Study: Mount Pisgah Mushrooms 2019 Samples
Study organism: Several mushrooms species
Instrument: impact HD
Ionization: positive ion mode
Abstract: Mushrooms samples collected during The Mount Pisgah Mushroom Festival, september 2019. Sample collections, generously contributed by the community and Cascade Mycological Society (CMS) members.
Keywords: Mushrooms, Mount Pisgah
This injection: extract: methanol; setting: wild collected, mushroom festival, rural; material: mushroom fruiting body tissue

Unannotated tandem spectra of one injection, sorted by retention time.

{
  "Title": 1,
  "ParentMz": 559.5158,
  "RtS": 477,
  "ms2": {"105.039": 3,"122.072": 4,"133.994": 2,"162.026": 3,"164.008": 4,"176.009": 3,"176.044": 8,"181.060": 2,"184.961": 11,"191.033": 3,"192.988": 3,"557.435": 8,"559.515": 100}
}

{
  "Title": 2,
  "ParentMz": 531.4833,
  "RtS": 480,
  "ms2": {"76.043": 5,"119.059": 5,"133.993": 14,"162.030": 5,"162.973": 5,"165.030": 6,"176.009": 6,"176.046": 17,"184.959": 11,"192.989": 6,"197.057": 5,"200.957": 11,"259.072": 5,"341.192": 5,"365.096": 9,"383.049": 5,"529.301": 6,"529.370": 8,"531.484": 100}
}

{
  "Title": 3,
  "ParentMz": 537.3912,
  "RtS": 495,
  "ms2": {"104.044": 5,"105.042": 11,"133.995": 9,"158.940": 5,"162.026": 13,"176.010": 6,"176.043": 12,"184.957": 17,"198.979": 6,"204.965": 5,"256.247": 7,"257.256": 6,"282.267": 32,"283.264": 7,"287.074": 5,"336.797": 6,"341.205": 7,"346.957": 6,"369.199": 6,"501.191": 6,"537.391": 100}
}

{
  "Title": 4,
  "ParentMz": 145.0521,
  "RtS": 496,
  "ms2": {"62.896": 5,"64.893": 5,"101.009": 5,"121.940": 4,"128.024": 100,"129.022": 17,"130.018": 4,"145.051": 29}
}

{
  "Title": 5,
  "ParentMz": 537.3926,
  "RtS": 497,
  "ms2": {"88.083": 2,"104.962": 2,"105.043": 7,"122.068": 2,"133.991": 5,"134.977": 3,"160.013": 2,"162.028": 6,"176.044": 11,"184.959": 11,"191.010": 3,"221.094": 3,"251.077": 2,"256.251": 6,"282.267": 11,"283.271": 2,"284.283": 2,"299.291": 5,"341.191": 3,"369.192": 3,"499.281": 3,"535.312": 2,"537.391": 100}
}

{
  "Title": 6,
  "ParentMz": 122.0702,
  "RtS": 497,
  "ms2": {"77.007": 57,"78.002": 7,"79.022": 43,"82.023": 6,"83.030": 9,"95.020": 19,"103.026": 65,"104.031": 8,"105.016": 49,"105.042": 100,"106.022": 5,"106.044": 18}
}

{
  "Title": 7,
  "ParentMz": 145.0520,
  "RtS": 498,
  "ms2": {"62.896": 8,"77.006": 3,"101.010": 5,"119.023": 5,"121.939": 5,"128.023": 100,"129.021": 22,"145.052": 33}
}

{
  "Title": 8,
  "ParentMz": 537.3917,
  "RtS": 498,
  "ms2": {"105.040": 5,"122.068": 2,"133.995": 6,"162.029": 5,"176.046": 8,"182.943": 2,"184.959": 4,"192.990": 3,"204.042": 2,"209.071": 2,"242.922": 3,"244.916": 2,"282.265": 8,"283.281": 2,"311.281": 2,"341.191": 2,"346.957": 2,"351.200": 2,"535.323": 2,"535.356": 3,"537.392": 100}
}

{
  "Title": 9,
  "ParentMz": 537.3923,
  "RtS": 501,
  "ms2": {"105.040": 1,"123.017": 1,"133.993": 1,"162.028": 3,"175.011": 2,"176.043": 2,"184.961": 4,"192.989": 1,"193.060": 1,"223.073": 1,"227.991": 1,"242.925": 2,"251.073": 1,"256.247": 1,"260.131": 1,"281.281": 1,"282.264": 6,"293.122": 1,"299.294": 1,"309.094": 1,"318.786": 1,"336.790": 1,"369.199": 1,"535.238": 2,"535.322": 2,"537.391": 100}
}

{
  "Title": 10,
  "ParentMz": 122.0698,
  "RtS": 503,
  "ms2": {"77.007": 58,"78.009": 16,"79.022": 38,"95.020": 22,"103.026": 73,"104.029": 6,"105.017": 29,"105.042": 100,"106.021": 4,"106.046": 18}
}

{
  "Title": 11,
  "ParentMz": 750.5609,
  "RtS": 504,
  "ms2": {"86.067": 6,"88.082": 39,"132.960": 4,"133.993": 4,"162.029": 8,"176.045": 6,"184.959": 4,"255.097": 4,"341.196": 5,"353.159": 4,"439.208": 5,"495.263": 43,"496.267": 8,"551.184": 4,"551.326": 67,"552.332": 32,"553.336": 7,"607.389": 80,"608.390": 42,"609.400": 7,"663.456": 100,"664.458": 39,"665.465": 6,"750.559": 13}
}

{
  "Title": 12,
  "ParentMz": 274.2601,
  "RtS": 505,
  "ms2": {"105.040": 5,"106.058": 20,"184.960": 6,"205.081": 6,"218.088": 5,"230.123": 9,"230.235": 7,"233.113": 8,"254.234": 10,"256.248": 15,"274.259": 100}
}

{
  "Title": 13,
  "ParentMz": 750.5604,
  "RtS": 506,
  "ms2": {"71.049": 3,"85.046": 4,"88.083": 45,"89.086": 7,"162.026": 7,"176.042": 4,"184.963": 3,"209.059": 4,"216.908": 4,"439.196": 6,"495.263": 51,"496.265": 23,"551.325": 100,"551.398": 3,"552.330": 31,"553.334": 10,"607.390": 93,"608.392": 49,"609.392": 9,"663.452": 95,"664.460": 58,"665.459": 11,"750.566": 5}
}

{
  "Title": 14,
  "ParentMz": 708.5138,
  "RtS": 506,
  "ms2": {"133.995": 6,"162.028": 14,"176.008": 7,"176.044": 16,"184.960": 5,"200.934": 5,"258.915": 5,"312.043": 5,"437.192": 10,"439.200": 15,"440.201": 7,"495.260": 69,"496.256": 14,"541.361": 5,"551.328": 100,"552.326": 33,"553.330": 11,"607.389": 80,"608.339": 6,"608.399": 43,"609.403": 13,"622.036": 6,"663.458": 78,"664.456": 44,"665.458": 14}
}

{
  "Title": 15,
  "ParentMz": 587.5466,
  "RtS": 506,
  "ms2": {"121.039": 3,"132.962": 3,"133.996": 2,"176.045": 5,"184.959": 5,"191.015": 2,"210.032": 2,"242.921": 2,"459.314": 3,"460.318": 2,"587.548": 100}
}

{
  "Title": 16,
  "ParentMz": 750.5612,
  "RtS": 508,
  "ms2": {"86.065": 5,"88.082": 72,"89.086": 8,"133.992": 3,"176.043": 8,"184.957": 3,"439.198": 12,"495.260": 74,"496.263": 31,"497.266": 4,"551.326": 93,"552.331": 43,"553.335": 8,"607.389": 100,"608.393": 45,"609.400": 19,"663.456": 97,"664.456": 56,"665.459": 11,"685.457": 3,"750.560": 10}
}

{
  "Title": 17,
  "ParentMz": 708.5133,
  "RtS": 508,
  "ms2": {"162.028": 5,"176.045": 9,"184.956": 3,"191.007": 4,"200.956": 4,"218.060": 3,"295.154": 3,"341.051": 4,"405.004": 3,"437.194": 5,"439.195": 14,"495.260": 91,"496.270": 31,"497.270": 7,"551.325": 94,"552.327": 39,"553.337": 9,"607.336": 5,"607.393": 100,"608.394": 61,"609.403": 8,"622.024": 5,"663.455": 83,"664.453": 29,"665.458": 8,"706.505": 6,"708.509": 7}
}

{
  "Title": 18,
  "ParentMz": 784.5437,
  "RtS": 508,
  "ms2": {"105.042": 92,"106.044": 10,"122.070": 100,"123.073": 12,"124.060": 15,"175.010": 4,"176.047": 5,"181.061": 3,"184.055": 31,"346.960": 6,"495.263": 20,"496.261": 7,"551.326": 26,"552.331": 17,"607.388": 44,"608.394": 17,"663.454": 38,"664.454": 18,"782.571": 4,"784.537": 5}
}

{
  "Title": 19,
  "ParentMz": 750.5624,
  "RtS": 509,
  "ms2": {"88.082": 55,"89.086": 7,"439.197": 5,"495.262": 56,"496.266": 17,"551.327": 89,"552.329": 30,"553.330": 6,"607.391": 100,"608.395": 46,"609.400": 13,"663.456": 91,"664.458": 44,"665.461": 14,"750.565": 10}
}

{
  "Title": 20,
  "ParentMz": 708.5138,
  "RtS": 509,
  "ms2": {"176.043": 4,"439.199": 12,"495.262": 77,"496.261": 24,"497.269": 5,"551.327": 90,"552.331": 41,"553.332": 6,"607.389": 100,"608.394": 44,"609.398": 6,"663.453": 70,"664.459": 43,"665.457": 9}
}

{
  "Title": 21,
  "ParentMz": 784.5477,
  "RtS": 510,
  "ms2": {"103.025": 4,"105.041": 95,"106.047": 14,"122.070": 100,"123.072": 11,"124.061": 28,"125.059": 4,"176.044": 4,"184.053": 19,"439.197": 3,"495.265": 27,"496.264": 9,"551.323": 32,"552.330": 15,"607.390": 44,"608.393": 27,"609.396": 3,"663.455": 40,"664.461": 23,"665.461": 6,"784.543": 4}
}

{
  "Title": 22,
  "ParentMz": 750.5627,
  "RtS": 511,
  "ms2": {"71.053": 5,"88.082": 72,"439.202": 13,"495.263": 58,"496.265": 28,"497.268": 5,"551.326": 89,"552.329": 34,"553.334": 9,"607.392": 99,"608.395": 55,"609.402": 9,"663.456": 100,"664.458": 48,"665.460": 9,"685.437": 3,"750.563": 11}
}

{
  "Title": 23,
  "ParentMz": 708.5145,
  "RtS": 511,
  "ms2": {"176.043": 7,"439.197": 15,"440.202": 7,"495.262": 86,"496.265": 25,"497.263": 9,"551.326": 94,"552.328": 35,"553.336": 9,"607.391": 100,"608.397": 44,"609.400": 8,"622.037": 4,"663.454": 74,"664.458": 34,"665.452": 6,"706.395": 3,"706.498": 3,"708.510": 5}
}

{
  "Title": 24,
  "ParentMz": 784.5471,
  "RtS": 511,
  "ms2": {"103.025": 7,"105.042": 100,"106.047": 7,"122.069": 93,"123.072": 15,"124.060": 30,"176.043": 3,"184.055": 24,"184.962": 6,"185.056": 6,"237.107": 4,"437.192": 5,"439.196": 7,"495.267": 23,"496.273": 7,"497.270": 6,"551.328": 35,"552.330": 25,"607.393": 44,"608.388": 23,"609.399": 11,"663.451": 53,"664.463": 27,"782.584": 6,"784.555": 6}
}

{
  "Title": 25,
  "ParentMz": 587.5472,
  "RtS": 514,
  "ms2": {"133.066": 2,"133.996": 3,"160.014": 3,"162.028": 5,"176.045": 7,"176.999": 3,"184.958": 9,"190.024": 2,"192.989": 2,"200.958": 2,"229.098": 2,"324.029": 2,"339.177": 2,"459.317": 2,"505.081": 2,"531.435": 2,"584.264": 2,"587.548": 100}
}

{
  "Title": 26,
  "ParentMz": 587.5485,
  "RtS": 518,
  "ms2": {"133.994": 4,"162.028": 4,"162.974": 3,"164.005": 2,"176.046": 5,"179.005": 2,"184.957": 6,"192.989": 2,"200.966": 2,"210.032": 2,"247.191": 2,"296.977": 3,"415.197": 2,"459.318": 3,"585.426": 2,"587.548": 100}
}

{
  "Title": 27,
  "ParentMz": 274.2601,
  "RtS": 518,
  "ms2": {"70.035": 6,"80.917": 7,"100.046": 5,"106.058": 8,"179.062": 8,"184.956": 10,"230.128": 6,"233.115": 7,"254.231": 11,"256.246": 13,"274.258": 100}
}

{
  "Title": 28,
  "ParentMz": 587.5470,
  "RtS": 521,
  "ms2": {"89.030": 2,"133.993": 6,"172.013": 4,"175.010": 3,"176.045": 4,"177.061": 2,"184.960": 6,"244.920": 2,"254.901": 2,"326.997": 2,"338.049": 4,"459.311": 2,"587.548": 100}
}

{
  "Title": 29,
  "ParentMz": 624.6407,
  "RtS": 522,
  "ms2": {"162.030": 6,"176.044": 5,"184.959": 8,"281.281": 32,"282.265": 100,"283.268": 15,"299.292": 56,"300.296": 12,"393.964": 4,"413.966": 4,"475.979": 3,"477.982": 9,"537.531": 25,"538.535": 12,"540.003": 13,"622.027": 99,"623.029": 18}
}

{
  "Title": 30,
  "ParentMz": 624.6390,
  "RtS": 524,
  "ms2": {"176.043": 5,"184.960": 3,"281.283": 33,"282.266": 67,"283.269": 15,"299.293": 47,"300.296": 11,"393.965": 5,"477.987": 4,"537.533": 19,"538.536": 12,"540.003": 13,"558.015": 3,"559.508": 4,"622.030": 100,"623.030": 18}
}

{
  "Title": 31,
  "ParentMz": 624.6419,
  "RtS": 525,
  "ms2": {"176.044": 7,"184.958": 5,"281.282": 13,"282.266": 38,"283.270": 6,"299.291": 25,"300.298": 4,"393.962": 4,"477.988": 3,"537.532": 9,"540.005": 14,"622.029": 100,"623.033": 17}
}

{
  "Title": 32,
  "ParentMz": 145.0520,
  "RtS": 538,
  "ms2": {"77.008": 5,"101.009": 7,"119.023": 4,"121.939": 9,"128.024": 100,"129.022": 19,"131.934": 3,"145.051": 35}
}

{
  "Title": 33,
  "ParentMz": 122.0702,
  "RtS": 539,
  "ms2": {"77.007": 69,"78.013": 5,"79.023": 28,"95.020": 27,"96.023": 5,"103.025": 63,"104.029": 11,"105.018": 46,"105.041": 100,"106.043": 11}
}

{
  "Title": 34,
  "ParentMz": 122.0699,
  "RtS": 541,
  "ms2": {"77.008": 55,"78.015": 4,"79.023": 29,"81.013": 7,"95.019": 14,"103.025": 64,"104.031": 9,"105.017": 49,"105.041": 100,"106.023": 6,"106.047": 17}
}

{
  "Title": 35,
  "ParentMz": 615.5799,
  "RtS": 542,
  "ms2": {"113.035": 2,"133.991": 2,"135.055": 2,"158.941": 3,"160.013": 4,"162.028": 5,"176.044": 7,"184.959": 4,"197.062": 3,"200.951": 2,"226.933": 2,"287.080": 2,"314.176": 2,"335.204": 2,"340.915": 2,"559.521": 2,"613.353": 2,"613.571": 3,"615.579": 100}
}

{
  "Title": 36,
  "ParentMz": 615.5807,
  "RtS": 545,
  "ms2": {"80.918": 1,"133.995": 4,"160.016": 1,"161.993": 2,"162.027": 2,"175.010": 1,"176.046": 7,"184.961": 1,"191.023": 1,"204.043": 2,"221.095": 2,"226.944": 2,"227.030": 1,"341.196": 2,"365.089": 2,"397.207": 2,"613.356": 3,"613.561": 1,"615.580": 100}
}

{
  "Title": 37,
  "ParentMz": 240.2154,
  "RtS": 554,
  "ms2": {"69.033": 9,"97.071": 10,"100.081": 9,"114.100": 5,"123.090": 6,"142.134": 6,"198.202": 100,"199.203": 15,"213.102": 6,"240.217": 17}
}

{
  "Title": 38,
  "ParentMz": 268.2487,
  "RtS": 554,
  "ms2": {"69.038": 6,"83.055": 10,"86.067": 6,"97.072": 8,"98.067": 5,"105.040": 5,"121.039": 5,"123.091": 4,"136.036": 14,"142.134": 5,"170.171": 5,"186.202": 10,"224.215": 6,"225.086": 5,"226.236": 100,"227.237": 15,"268.250": 9}
}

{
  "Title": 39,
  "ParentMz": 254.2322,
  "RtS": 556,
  "ms2": {"83.054": 5,"86.065": 7,"95.056": 8,"97.073": 7,"112.083": 5,"128.116": 9,"137.110": 7,"172.065": 4,"184.959": 6,"210.207": 10,"212.219": 100,"213.218": 11,"254.230": 13}
}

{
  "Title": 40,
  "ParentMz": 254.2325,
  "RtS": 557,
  "ms2": {"69.038": 4,"72.048": 7,"83.055": 7,"96.038": 4,"97.070": 5,"109.074": 6,"172.061": 9,"202.847": 4,"210.205": 6,"212.220": 100,"213.092": 4,"213.219": 7,"214.225": 4,"254.230": 12}
}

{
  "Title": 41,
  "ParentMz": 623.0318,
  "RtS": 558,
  "ms2": {"289.932": 5,"331.942": 9,"351.951": 7,"393.962": 20,"413.970": 13,"415.963": 14,"455.979": 14,"457.977": 6,"475.987": 20,"477.987": 26,"540.003": 94,"541.008": 6,"558.013": 28,"623.031": 100}
}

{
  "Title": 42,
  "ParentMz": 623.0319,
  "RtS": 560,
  "ms2": {"269.923": 5,"331.945": 6,"351.951": 8,"393.963": 14,"413.968": 11,"415.967": 12,"455.980": 17,"457.977": 8,"475.988": 12,"477.985": 35,"478.982": 5,"540.004": 87,"541.006": 11,"558.014": 28,"623.031": 100}
}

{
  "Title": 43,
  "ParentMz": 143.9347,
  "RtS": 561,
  "ms2": {"59.896": 5,"62.897": 4,"74.905": 3,"84.046": 3,"98.932": 3,"100.927": 4,"101.011": 6,"104.929": 3,"116.945": 24,"118.939": 7,"119.018": 3,"120.937": 4,"126.941": 13,"128.024": 100,"128.936": 4,"129.021": 21,"131.935": 4}
}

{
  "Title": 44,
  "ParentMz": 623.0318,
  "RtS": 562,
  "ms2": {"289.930": 5,"291.926": 5,"331.941": 8,"351.951": 6,"353.945": 5,"393.961": 15,"413.974": 12,"415.968": 13,"455.983": 18,"457.973": 5,"475.989": 22,"477.984": 36,"478.989": 4,"540.004": 79,"541.003": 7,"558.015": 28,"559.020": 4,"623.031": 100}
}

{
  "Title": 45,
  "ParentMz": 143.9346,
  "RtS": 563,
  "ms2": {"74.990": 3,"77.003": 3,"101.009": 3,"116.945": 12,"118.941": 6,"126.946": 3,"128.024": 100,"129.020": 12}
}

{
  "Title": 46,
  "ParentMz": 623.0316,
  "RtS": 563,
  "ms2": {"269.922": 6,"331.942": 8,"351.951": 7,"393.962": 18,"413.967": 9,"415.968": 11,"455.981": 17,"475.988": 16,"477.986": 31,"540.003": 87,"541.008": 12,"558.015": 28,"623.032": 100}
}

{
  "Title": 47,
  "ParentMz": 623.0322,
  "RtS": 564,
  "ms2": {"269.922": 4,"287.934": 5,"289.932": 4,"331.943": 9,"351.951": 8,"373.954": 6,"393.963": 21,"413.968": 11,"415.966": 12,"455.981": 22,"457.977": 7,"475.989": 19,"477.985": 35,"540.004": 91,"541.005": 8,"558.014": 30,"623.031": 100}
}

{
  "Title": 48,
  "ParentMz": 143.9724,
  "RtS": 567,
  "ms2": {"84.929": 18,"101.011": 3,"105.018": 5,"119.022": 6,"128.024": 100,"129.020": 27,"131.935": 4}
}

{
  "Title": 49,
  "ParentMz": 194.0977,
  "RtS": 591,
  "ms2": {"77.007": 10,"79.023": 11,"87.907": 5,"98.923": 6,"102.918": 8,"103.025": 11,"105.017": 7,"105.041": 100,"107.023": 15,"113.917": 6,"135.020": 13,"136.049": 6,"141.939": 6,"146.071": 6,"150.066": 7,"164.964": 11,"168.924": 6}
}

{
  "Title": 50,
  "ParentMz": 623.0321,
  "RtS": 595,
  "ms2": {"269.924": 4,"289.930": 8,"290.913": 4,"331.943": 12,"333.939": 5,"351.952": 6,"373.956": 5,"393.961": 19,"413.968": 11,"415.965": 14,"455.981": 16,"457.977": 6,"475.988": 19,"477.983": 37,"478.980": 4,"540.004": 99,"541.005": 11,"558.015": 30,"623.032": 100}
}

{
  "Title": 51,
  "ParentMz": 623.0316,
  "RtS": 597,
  "ms2": {"125.964": 4,"289.930": 8,"290.913": 6,"331.942": 14,"351.949": 9,"373.954": 5,"393.962": 25,"395.957": 5,"413.969": 16,"415.965": 14,"455.980": 21,"457.976": 6,"475.989": 19,"477.984": 41,"478.982": 5,"540.003": 97,"541.004": 10,"558.013": 33,"623.032": 100}
}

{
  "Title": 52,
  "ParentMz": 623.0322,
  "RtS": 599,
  "ms2": {"289.930": 8,"329.945": 5,"331.943": 10,"351.950": 7,"353.945": 5,"393.963": 19,"413.970": 13,"415.966": 12,"455.981": 16,"457.976": 5,"475.989": 20,"477.984": 38,"478.986": 5,"540.004": 94,"541.005": 9,"558.014": 32,"623.032": 100}
}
